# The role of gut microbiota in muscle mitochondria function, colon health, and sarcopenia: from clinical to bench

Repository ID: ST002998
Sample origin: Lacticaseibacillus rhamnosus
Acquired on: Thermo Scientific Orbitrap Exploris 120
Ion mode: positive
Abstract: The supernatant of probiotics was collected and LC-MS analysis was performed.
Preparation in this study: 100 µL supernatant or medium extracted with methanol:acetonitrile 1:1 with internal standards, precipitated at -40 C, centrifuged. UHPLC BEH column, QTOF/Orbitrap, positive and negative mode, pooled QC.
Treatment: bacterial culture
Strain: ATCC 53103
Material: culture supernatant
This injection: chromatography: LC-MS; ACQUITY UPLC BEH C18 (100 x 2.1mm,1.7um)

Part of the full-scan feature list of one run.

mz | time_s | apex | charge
582.2 | 287 | 6.9e5 | -
508.2 | 287 | 6.9e5 | -
873.4 | 287 | 5.6e5 | -
872.8 | 287 | 5.4e5 | -
806.1 | 288 | 1.5e6 | -
535.3 | 288 | 1.0e6 | -
604.8 | 288 | 8.7e5 | -
535.8 | 288 | 5.9e5 | -
158.1 | 289 | 3.9e6 | 1
224.1 | 289 | 1.6e6 | -
157.1 | 289 | 1.4e6 | -
523.3 | 289 | 1.3e6 | 1
805.7 | 289 | 1.2e6 | -
605.1 | 289 | 9.2e5 | -
806.4 | 289 | 8.7e5 | -
254.1 | 289 | 8.5e5 | -
904.4 | 289 | 8.2e5 | 1
409.2 | 289 | 7.0e5 | -
697.5 | 289 | 5.9e5 | -
349.2 | 289 | 6.1e6 | 1
811.4 | 289 | 3.1e6 | -
116.1 | 289 | 2.9e6 | -
811.1 | 289 | 2.5e6 | 1
811.7 | 289 | 2.1e6 | -
608.8 | 289 | 1.9e6 | -
608.6 | 289 | 1.3e6 | -
609.1 | 289 | 1.2e6 | -
197.1 | 289 | 1.2e6 | -
904.9 | 289 | 9.5e5 | 1
245.1 | 289 | 6.7e5 | -
612.8 | 290 | 1.6e6 | -
816.7 | 290 | 1.2e6 | -
816.4 | 290 | 1.0e6 | 1
613.1 | 290 | 9.3e5 | -
817.1 | 290 | 8.1e5 | -
550.3 | 290 | 8.0e5 | 1
997.7 | 290 | 7.2e5 | -
612.6 | 290 | 7.0e5 | -
550.6 | 290 | 6.3e5 | 1
371.2 | 290 | 5.5e5 | -
